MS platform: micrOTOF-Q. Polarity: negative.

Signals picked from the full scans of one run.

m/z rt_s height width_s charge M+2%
210.949 251 3.0e2 2 - -
589.242 251 2.2e2 3 - -
294.949 251 1.8e2 3 - -
211.015 252 1.7e2 2 - -
378.919 252 7.9e2 7 - -
701.247 252 1.8e2 3 - -
158.975 252 2.8e2 3 - -
306.941 253 3.4e2 3 - -
341.112 253 2.6e2 2 - -
276.947 253 4.0e2 4 - -
427.114 254 3.3e2 3 - -
589.257 254 2.5e2 3 - -
256.959 254 3.8e2 3 - -
341.106 254 2.3e2 3 - -
356.925 254 1.6e2 4 - -
130.966 254 3.9e2 13 - -
210.953 254 3.5e2 3 - -
226.964 255 3.8e2 2 - -
288.932 255 2.2e2 2 - -
452.924 255 2.5e2 5 - -
387.111 255 2.2e2 3 - -
543.174 255 2.0e2 2 - -
173.085 255 2.0e2 3 - -
428.889 255 1.7e2 6 - -
206.975 255 5.0e2 2 - -
440.892 256 2.8e2 3 - -
635.256 256 5.7e2 3 - -
591.266 256 4.3e2 4 - -
173.081 256 2.9e2 2 - -
384.932 257 4.4e2 6 - -
384.939 257 6.0e2 3 - -
288.938 257 5.1e2 2 - -
693.266 257 3.6e2 6 1 -
434.908 257 1.9e2 4 - -
496.877 257 1.8e2 3 - -
256.955 258 4.7e2 2 - -
292.923 258 2.8e2 2 - -
715.120 258 2.7e2 2 - -
294.956 258 1.8e2 3 - -
647.122 259 4.2e2 4 - -
304.912 260 5.3e2 7 - -
235.928 260 2.7e2 4 - -
316.945 261 8.6e2 4 - -
520.915 261 2.3e2 4 - -
178.980 261 2.6e2 2 - -
206.975 262 5.2e2 5 - -
589.253 263 3.7e2 5 - -
171.065 263 8.4e2 3 - -
637.100 263 3.1e2 4 - -
344.935 263 2.7e2 4 - -
261.036 263 5.3e2 3 - -
226.965 264 3.9e2 6 - -
130.962 264 2.8e2 5 - -
384.937 265 4.3e2 4 - -
240.912 265 2.9e2 6 - -
316.944 265 7.2e2 3 - -
440.885 266 2.3e2 4 - -
256.957 266 3.3e2 3 - -
276.947 266 3.2e2 4 - -
288.937 266 3.5e2 4 - -
520.914 266 2.3e2 3 - -
206.969 267 5.2e2 4 - -
452.920 267 2.9e2 3 - -
276.952 267 3.0e2 3 - -
516.200 268 3.6e2 2 - -
180.972 268 5.9e2 12 - -
446.903 268 3.3e2 7 - -
641.292 268 2.4e2 3 - -
304.914 268 7.1e2 9 - -
428.892 269 2.4e2 2 - -
208.960 270 2.5e2 7 - -
637.261 270 2.3e2 2 - -
372.905 270 1.8e2 2 - -
180.976 271 4.6e2 4 - -
362.936 271 2.6e2 1 - -
384.939 271 3.4e2 3 - -
341.104 271 4.3e2 5 - -
130.969 271 3.8e2 2 - -
384.932 271 3.0e2 7 - -
206.973 272 5.8e2 10 - -
276.948 272 3.1e2 3 - -
178.974 272 2.4e2 5 - -
360.913 272 3.2e2 4 - -
190.927 272 2.1e2 2 - -
514.895 273 2.5e2 4 - -
450.884 273 2.5e2 3 - -
470.063 273 2.2e2 5 - -
378.921 273 8.3e2 3 - -
471.058 273 4.8e2 5 - -
469.060 274 8.4e2 5 - -
180.969 274 5.6e2 4 - -
162.025 274 4.4e2 3 - -
302.962 274 2.5e2 3 - -
514.885 274 2.5e2 4 - -
470.054 275 2.7e2 3 - -
226.968 275 3.5e2 7 - -
306.933 275 3.4e2 5 - -
256.957 275 3.6e2 8 - -
288.931 275 3.3e2 4 - -
520.906 275 1.7e2 2 - -
